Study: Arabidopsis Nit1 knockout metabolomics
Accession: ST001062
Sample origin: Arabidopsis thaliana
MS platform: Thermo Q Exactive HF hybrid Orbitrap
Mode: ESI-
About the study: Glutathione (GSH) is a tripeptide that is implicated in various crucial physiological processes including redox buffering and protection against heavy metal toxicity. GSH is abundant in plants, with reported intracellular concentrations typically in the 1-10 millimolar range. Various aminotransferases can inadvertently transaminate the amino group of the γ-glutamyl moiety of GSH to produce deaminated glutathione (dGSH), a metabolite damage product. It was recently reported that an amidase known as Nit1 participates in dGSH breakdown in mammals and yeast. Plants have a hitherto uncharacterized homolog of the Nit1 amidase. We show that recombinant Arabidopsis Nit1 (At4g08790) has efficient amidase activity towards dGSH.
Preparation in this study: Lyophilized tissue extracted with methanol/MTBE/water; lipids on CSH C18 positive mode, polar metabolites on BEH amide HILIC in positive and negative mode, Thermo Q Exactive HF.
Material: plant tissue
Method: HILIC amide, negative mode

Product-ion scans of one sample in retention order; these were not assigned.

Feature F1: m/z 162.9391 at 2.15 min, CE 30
61.9871(9999)
116.9198(2329)
119.0491(103)

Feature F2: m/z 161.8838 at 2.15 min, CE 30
61.9871(3547)
115.9196(9999)
161.8839(1788)

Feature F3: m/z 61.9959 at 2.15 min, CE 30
61.9870(9999)

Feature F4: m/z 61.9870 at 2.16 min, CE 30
61.9871(9999)

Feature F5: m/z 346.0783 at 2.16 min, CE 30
61.9871(9999)
213.5475(395)

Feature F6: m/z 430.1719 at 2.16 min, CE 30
61.9870(9999)

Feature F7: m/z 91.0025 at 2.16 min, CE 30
64.9289(9813)
65.9206(9999)

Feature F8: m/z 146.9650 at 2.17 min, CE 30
59.0126(431)
61.9871(9999)
71.0127(141)
87.0078(485)

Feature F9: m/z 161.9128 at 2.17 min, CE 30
61.9871(3137)
115.9196(9999)
161.9128(2895)

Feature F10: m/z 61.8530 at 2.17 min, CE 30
61.9870(9999)

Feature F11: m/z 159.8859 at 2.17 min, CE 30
61.9871(9999)
113.8928(207)
113.9252(1340)
159.8860(5097)

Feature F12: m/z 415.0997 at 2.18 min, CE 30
61.9871(9999)

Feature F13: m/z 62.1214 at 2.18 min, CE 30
61.9870(9999)

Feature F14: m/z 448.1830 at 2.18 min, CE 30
61.9871(9999)

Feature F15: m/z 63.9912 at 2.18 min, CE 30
63.9913(9999)

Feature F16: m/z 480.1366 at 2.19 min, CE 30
61.9871(9999)
230.2004(105)

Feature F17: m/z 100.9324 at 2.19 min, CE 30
69.0597(237)
73.0281(457)
100.9324(9999)

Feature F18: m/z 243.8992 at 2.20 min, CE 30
61.9870(9999)
103.9190(329)
105.9238(145)
149.9126(140)
151.9145(273)
197.9061(4563)
213.9163(109)
215.9205(317)
243.8994(4523)

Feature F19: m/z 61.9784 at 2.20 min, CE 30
61.9870(9999)

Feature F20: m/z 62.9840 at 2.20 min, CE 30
62.9841(9999)
62.9911(3005)

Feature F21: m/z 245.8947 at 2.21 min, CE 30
61.9870(9999)
63.9912(169)
153.9082(163)
199.9012(4145)
245.8948(4055)

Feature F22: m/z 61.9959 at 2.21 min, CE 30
61.9870(9999)

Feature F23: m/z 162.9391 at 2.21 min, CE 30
61.9871(9999)
116.9198(2181)

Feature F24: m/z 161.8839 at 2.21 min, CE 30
61.9871(9765)
115.8909(178)
115.9196(9999)
161.8838(5029)

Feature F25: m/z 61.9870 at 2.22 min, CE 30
61.9870(9999)

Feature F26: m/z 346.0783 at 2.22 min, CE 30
61.9871(9999)

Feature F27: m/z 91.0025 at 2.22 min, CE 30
67.8521(9179)
74.6110(9730)
82.4862(9999)

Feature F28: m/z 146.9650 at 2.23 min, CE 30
59.0127(226)
61.9871(9999)
87.0078(726)

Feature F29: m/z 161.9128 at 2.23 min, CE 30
61.9870(5488)
115.8901(116)
115.9196(9999)
161.9127(2861)

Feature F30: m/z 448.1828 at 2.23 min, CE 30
61.9871(9999)
